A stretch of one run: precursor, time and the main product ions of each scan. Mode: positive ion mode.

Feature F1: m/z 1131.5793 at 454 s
strong (>30%): 412.156 484.213 502.224 841.440 912.491 1131.579
medium (5-30%): 465.131 525.240 697.311 769.383

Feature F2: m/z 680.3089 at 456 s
strong (>30%): 412.156 465.131 609.260 680.309
medium (5-30%): 364.071 421.141 438.144 447.119 610.263 637.292

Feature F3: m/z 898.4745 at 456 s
strong (>30%): 398.140 412.157 465.131 470.197 484.214 488.208 609.260 680.309 827.427 898.479

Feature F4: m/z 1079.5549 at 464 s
strong (>30%): 412.156 465.131 609.260 680.309
medium (5-30%): 421.141 438.143 440.188 610.263 637.292 681.313

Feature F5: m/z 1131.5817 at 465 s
strong (>30%): 412.156 484.213 502.224 841.441 912.492 1131.579
medium (5-30%): 465.131 501.217 525.240 913.494

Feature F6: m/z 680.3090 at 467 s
strong (>30%): 412.156 465.131 609.260 680.309
medium (5-30%): 421.141 438.143 440.188 466.134 610.263 637.292

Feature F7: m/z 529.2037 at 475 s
strong (>30%): 341.092 412.157 458.159 483.206 529.209
medium (5-30%): 270.039 289.025 417.159 426.134 471.171

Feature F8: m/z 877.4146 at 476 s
strong (>30%): 392.065 438.143 448.128 465.131 609.260 662.299 680.309
medium (5-30%): 412.156 483.206 681.312

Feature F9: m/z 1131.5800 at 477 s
strong (>30%): 412.156 465.131 484.213 502.224 525.240 841.440 912.491 1131.579
medium (5-30%): 501.216 769.384

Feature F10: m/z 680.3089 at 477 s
strong (>30%): 412.156 465.131 609.260 680.309
medium (5-30%): 364.071 421.141 438.143 447.118 610.263 637.291

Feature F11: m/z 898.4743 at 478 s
strong (>30%): 398.140 412.157 465.131 470.198 484.214 488.208 609.260 680.309 827.427 898.482

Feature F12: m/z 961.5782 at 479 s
strong (>30%): 465.131 609.260 680.309
medium (5-30%): 412.156 421.140 438.143 483.206 610.263 637.291 681.312

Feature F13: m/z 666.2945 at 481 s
strong (>30%): 451.115 595.245 666.295
medium (5-30%): 398.140 407.125 412.157 424.128 452.118 596.249 623.276

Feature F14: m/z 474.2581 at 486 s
strong (>30%): 474.258
medium (5-30%): 62.982 229.068 273.058 456.248
weak (<5%): 173.006 190.084 241.068 404.216 430.231

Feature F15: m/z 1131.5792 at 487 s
strong (>30%): 412.156 484.213 502.224 841.441 912.492 1131.579
medium (5-30%): 465.131 525.240 769.383 913.494

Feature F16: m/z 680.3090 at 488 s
strong (>30%): 412.156 465.131 609.260 680.309
medium (5-30%): 364.071 421.141 438.143 440.188 610.263 637.291

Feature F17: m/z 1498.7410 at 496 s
strong (>30%): 465.131 609.260 680.309
medium (5-30%): 412.156 421.141 438.143 440.188 610.263 637.291 681.312

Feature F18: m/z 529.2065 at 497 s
strong (>30%): 289.025 341.091 412.156 458.159 483.205 529.209
medium (5-30%): 417.161 426.134 453.188 471.171

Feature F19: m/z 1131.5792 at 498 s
strong (>30%): 412.156 484.213 502.224 525.240 841.441 912.491 1131.579
medium (5-30%): 465.131 501.216 769.383

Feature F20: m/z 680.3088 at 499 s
strong (>30%): 412.156 465.131 609.260 680.309
medium (5-30%): 364.071 421.141 438.143 447.118 610.263 637.291

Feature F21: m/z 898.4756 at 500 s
strong (>30%): 398.141 412.157 465.131 470.198 484.214 488.208 502.224 609.259 827.427 898.477

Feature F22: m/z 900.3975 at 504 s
strong (>30%): 412.157 413.161 465.131 484.213 485.218 609.260 610.263 680.309 681.312 828.430

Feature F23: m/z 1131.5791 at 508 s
strong (>30%): 412.156 484.213 502.224 841.440 912.491 1131.579
medium (5-30%): 465.130 501.216 525.240 913.494

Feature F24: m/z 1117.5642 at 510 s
strong (>30%): 412.157 484.213 827.426 898.475 1117.562
medium (5-30%): 398.140 465.131 470.198 502.224 755.368

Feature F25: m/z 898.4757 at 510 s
strong (>30%): 398.140 412.157 470.198 484.214 488.208 501.217 502.224 827.426 855.457 898.476

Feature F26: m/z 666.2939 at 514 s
strong (>30%): 451.115 595.245 666.294
medium (5-30%): 398.140 407.125 412.157 424.128 452.118 596.248 623.275

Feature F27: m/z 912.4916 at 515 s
strong (>30%): 412.156 430.167 484.213 501.216 502.223 841.441 912.492
medium (5-30%): 410.140 525.240 869.473

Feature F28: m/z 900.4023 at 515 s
strong (>30%): 398.140 412.157 470.197 471.201 484.213 485.217 488.206 502.222 828.430 900.410

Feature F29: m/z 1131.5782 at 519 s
strong (>30%): 412.156 484.213 502.224 841.441 912.492 1131.579
medium (5-30%): 465.131 501.216 525.240 769.384

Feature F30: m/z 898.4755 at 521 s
strong (>30%): 398.140 412.157 470.198 484.213 487.201 488.208 501.217 502.224 827.427 898.476

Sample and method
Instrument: Q Exactive
Run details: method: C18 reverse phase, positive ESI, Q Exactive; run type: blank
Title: Chemical and Genetic Fungal Diversity
MassIVE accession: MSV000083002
